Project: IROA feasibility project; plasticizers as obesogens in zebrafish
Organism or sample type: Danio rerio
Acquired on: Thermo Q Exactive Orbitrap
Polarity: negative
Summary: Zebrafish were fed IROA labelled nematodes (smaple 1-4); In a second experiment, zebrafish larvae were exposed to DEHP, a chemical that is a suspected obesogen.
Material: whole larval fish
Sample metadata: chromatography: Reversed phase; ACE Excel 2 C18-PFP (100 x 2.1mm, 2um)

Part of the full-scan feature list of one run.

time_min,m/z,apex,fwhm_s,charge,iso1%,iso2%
0.66,448.831,6.7e4,2,-,-,-
0.66,888.699,4.5e4,1,-,-,-
0.66,430.843,4.5e4,1,-,-,-
0.66,786.751,4.3e4,2,-,-,-
0.66,820.715,3.7e4,1,-,-,-
0.66,496.813,3.7e4,2,-,-,-
0.66,602.778,2.9e4,1,-,-,-
0.66,632.788,2.8e4,2,-,-,-
0.66,710.764,2.7e4,1,-,-,-
0.66,514.801,2.4e4,1,-,-,-
0.66,956.686,2.4e4,1,-,-,-
0.66,366.870,8.9e4,2,-,-,-
0.66,362.854,8.0e4,2,-,-,-
0.66,212.920,7.5e4,1,-,-,-
0.66,254.916,7.2e4,1,-,-,-
0.66,790.762,6.0e4,2,-,-,-
0.66,600.781,5.6e4,1,-,-,-
0.66,240.938,5.6e4,2,-,-,-
0.66,518.817,5.4e4,1,-,-,-
0.66,564.800,4.0e4,2,-,-,-
0.66,426.011,3.8e4,1,-,-,-
0.66,286.864,3.2e4,1,-,-,-
0.66,532.791,3.2e4,1,-,-,-
0.66,450.830,3.0e4,2,-,-,-
0.66,626.801,3.0e4,1,-,-,-
0.66,681.826,2.9e4,2,-,-,-
0.66,752.731,2.9e4,1,-,-,-
0.66,344.865,2.9e4,2,-,-,-
0.66,294.866,2.7e4,1,-,-,-
0.66,298.879,2.4e4,1,-,-,-
0.66,380.928,2.3e4,3,-,-,-
0.66,270.890,8.3e4,1,-,-,-
0.66,358.025,7.8e4,1,-,-,-
0.66,344.890,5.8e4,2,-,-,-
0.66,322.882,5.1e4,1,-,-,-
0.66,696.794,4.1e4,2,-,-,-
0.66,395.981,4.0e4,1,-,-,-
0.66,457.959,3.4e4,1,-,-,-
0.66,312.019,3.3e4,1,-,-,-
0.66,389.971,2.6e4,1,-,-,-
0.66,380.843,2.2e4,1,-,-,-
0.67,290.036,1.5e5,1,-,-,-
0.67,456.869,1.3e5,3,-,-,-
0.67,373.997,7.0e4,1,-,-,-
0.67,306.010,6.6e4,1,-,-,-
0.67,327.992,5.7e4,1,-,-,-
0.67,441.987,4.9e4,1,-,-,-
0.67,509.972,4.0e4,1,-,-,-
0.67,244.031,3.8e4,1,-,-,-
0.67,593.935,3.7e4,1,-,-,-
0.67,411.954,2.8e4,1,-,-,-
0.67,441.896,2.8e4,2,-,-,-
0.67,472.843,2.7e4,1,-,-,-
0.67,354.861,1.4e5,1,-,-,-
0.67,186.930,1.2e5,2,-,-,-
0.67,322.914,1.1e5,1,-,-,-
0.67,406.874,1.1e5,1,-,-,-
0.67,422.849,9.3e4,1,-,-,-
0.67,490.836,6.8e4,1,-,-,-
0.67,307.997,6.4e4,1,-,-,-
0.67,506.807,5.4e4,1,-,-,-
0.67,282.013,4.8e4,1,-,-,-
0.67,323.970,4.6e4,1,-,-,-
0.67,382.878,4.0e4,1,-,-,-
0.67,474.862,3.9e4,1,-,-,-
0.67,391.958,3.5e4,1,-,-,-
0.67,202.903,2.8e4,1,-,-,-
0.67,275.986,2.7e4,1,-,-,-
0.67,144.954,2.5e4,3,-,-,-
0.67,266.040,1.5e5,1,-,-,-
0.67,248.918,1.4e5,1,-,-,-
0.67,187.996,1.3e5,1,-,-,-
0.67,207.999,1.3e5,1,-,-,-
0.67,230.092,1.3e5,1,-,-,-
0.67,241.091,1.0e5,1,-,-,-
0.67,286.875,9.9e4,1,-,-,-
0.67,199.033,9.1e4,1,-,-,-
0.67,316.907,8.8e4,1,-,-,-
0.67,142.012,8.5e4,1,-,-,-
0.67,176.044,7.3e4,1,-,-,-
0.67,240.010,6.5e4,1,-,-,-
0.67,298.916,6.3e4,1,-,-,-
0.67,327.009,5.7e4,1,-,-,-
0.67,342.007,4.7e4,1,-,-,-
0.67,300.931,4.7e4,1,-,-,-
0.67,182.929,4.3e4,1,-,-,-
0.67,214.934,2.6e4,1,-,-,-
0.67,188.944,2.6e4,3,-,-,-
0.68,300.890,1.5e5,1,-,-,-
0.68,290.137,1.2e5,1,-,-,-
0.68,276.935,9.2e4,1,-,-,-
0.68,118.942,7.8e4,2,-,-,-
0.68,368.878,6.6e4,1,-,-,-
0.68,448.874,6.2e4,1,-,-,-
0.68,291.981,5.8e4,1,-,-,-
0.68,289.995,4.6e4,1,-,-,-
0.68,352.902,4.6e4,1,-,-,-
0.68,144.028,3.6e4,1,-,-,-
0.68,231.986,3.6e4,1,-,-,-
0.68,238.901,3.5e4,1,-,-,-
0.68,278.930,3.5e4,1,-,-,-
0.68,111.973,3.4e4,2,-,-,-
0.68,560.850,2.9e4,1,-,-,-
0.68,136.962,1.3e5,1,-,-,-
0.68,259.970,1.3e5,1,-,-,-
0.68,370.868,1.2e5,2,1,25,-
0.68,212.020,1.0e5,1,-,-,-
0.68,218.963,9.5e4,2,-,-,-
0.68,432.902,8.3e4,1,-,-,-
0.68,239.968,8.2e4,1,-,-,-
0.68,104.954,8.1e4,1,-,-,-
0.68,74.024,7.3e4,1,-,-,-
0.68,191.995,7.1e4,1,-,-,-
0.68,251.005,6.6e4,1,-,-,-
0.68,224.911,6.4e4,2,-,-,-
0.68,214.892,6.0e4,1,-,-,-
0.68,244.934,5.5e4,3,-,-,-
0.68,371.000,4.8e4,1,-,-,-
0.68,238.891,4.4e4,2,-,-,-
0.68,282.880,4.4e4,1,-,-,-
0.68,163.991,4.2e4,1,-,-,-
0.68,275.945,4.0e4,1,-,-,-
0.68,215.009,3.6e4,2,-,-,-
0.68,226.928,3.0e4,1,-,-,-
0.68,120.928,2.6e4,1,-,-,-
0.68,226.918,2.6e4,1,-,-,-
0.68,102.019,2.4e4,3,-,-,-
0.68,174.107,2.4e4,2,-,-,-
0.69,328.903,1.5e5,1,-,-,-
0.69,220.064,1.4e5,2,-,-,-
0.69,310.901,1.2e5,2,1,19,-
0.69,472.819,1.2e5,1,-,-,-
0.69,232.925,1.1e5,2,-,-,-
0.69,344.880,1.0e5,1,-,-,-
0.69,232.892,9.7e4,1,-,-,-
0.69,378.981,7.7e4,2,-,-,-
0.69,442.857,7.2e4,1,-,-,-
0.69,266.905,6.5e4,1,-,-,-
0.69,148.944,6.2e4,1,-,-,-
0.69,488.793,6.1e4,1,-,-,-
0.69,237.055,5.7e4,3,-,-,-
0.69,418.905,5.4e4,1,-,-,-
0.69,79.956,5.0e4,1,-,-,-
0.69,368.835,4.7e4,1,-,-,-
0.69,189.005,4.6e4,1,-,-,-
0.69,234.901,4.5e4,1,-,-,-
0.69,162.921,4.2e4,1,-,-,-
0.69,586.766,4.1e4,1,-,-,-
0.69,228.077,4.0e4,1,-,-,-
0.69,140.986,4.0e4,2,-,-,-
0.69,407.014,3.1e4,1,-,-,-
0.69,480.810,3.0e4,1,-,-,-
0.69,219.978,3.0e4,2,-,-,-
0.69,334.849,2.7e4,1,-,-,-
0.69,371.998,2.7e4,1,-,-,-
0.69,172.899,1.2e5,1,-,-,-
0.69,426.883,1.2e5,1,-,-,-
0.69,290.861,1.2e5,1,-,-,-
0.69,322.898,9.8e4,1,-,-,-
0.69,391.040,9.8e4,2,-,-,-
0.69,570.795,9.5e4,1,-,-,-
0.69,357.948,9.3e4,1,-,-,-
0.69,363.926,8.5e4,1,-,-,-
0.69,400.896,8.2e4,3,-,-,-
0.69,229.023,7.5e4,2,-,-,-
0.69,212.887,7.3e4,2,-,-,-
0.69,136.918,7.3e4,2,-,-,-
0.69,263.099,7.3e4,3,-,-,-
0.69,340.929,6.4e4,1,-,-,-
0.69,554.821,6.4e4,1,-,-,-
0.69,321.061,6.2e4,2,-,-,-
0.69,276.884,6.1e4,1,-,-,-
0.69,379.898,5.9e4,1,-,-,-
0.69,430.834,5.9e4,2,-,-,-
0.69,508.812,4.9e4,4,-,-,-
0.69,478.875,4.8e4,1,-,-,-
0.69,394.845,4.5e4,1,-,-,-
0.69,197.970,4.4e4,1,-,-,-
0.69,504.989,4.0e4,1,-,-,-
0.69,373.921,4.0e4,1,-,-,-
0.69,214.883,3.9e4,1,-,-,-
0.69,355.943,3.1e4,1,-,-,-
0.69,394.955,3.0e4,1,-,-,-
0.69,452.835,2.6e4,2,-,-,-
0.69,286.911,1.6e5,2,1,18,48
0.69,92.928,1.5e5,3,-,-,-
0.69,174.947,1.5e5,2,-,-,-
0.69,210.931,1.3e5,2,-,-,-
0.69,461.903,1.0e5,1,-,-,-
0.69,357.917,1.0e5,1,-,-,-
0.69,532.840,9.2e4,1,-,-,-
0.69,548.814,8.9e4,1,-,-,-
0.69,251.958,7.3e4,2,-,-,-
0.69,148.025,6.8e4,2,-,-,-
0.69,364.888,6.7e4,2,-,-,-
0.69,586.994,6.4e4,1,-,-,-
0.69,408.878,6.3e4,2,-,-,-
0.69,110.899,5.9e4,2,-,-,-
0.69,361.076,5.6e4,2,-,-,-
0.69,477.873,5.5e4,1,-,-,-
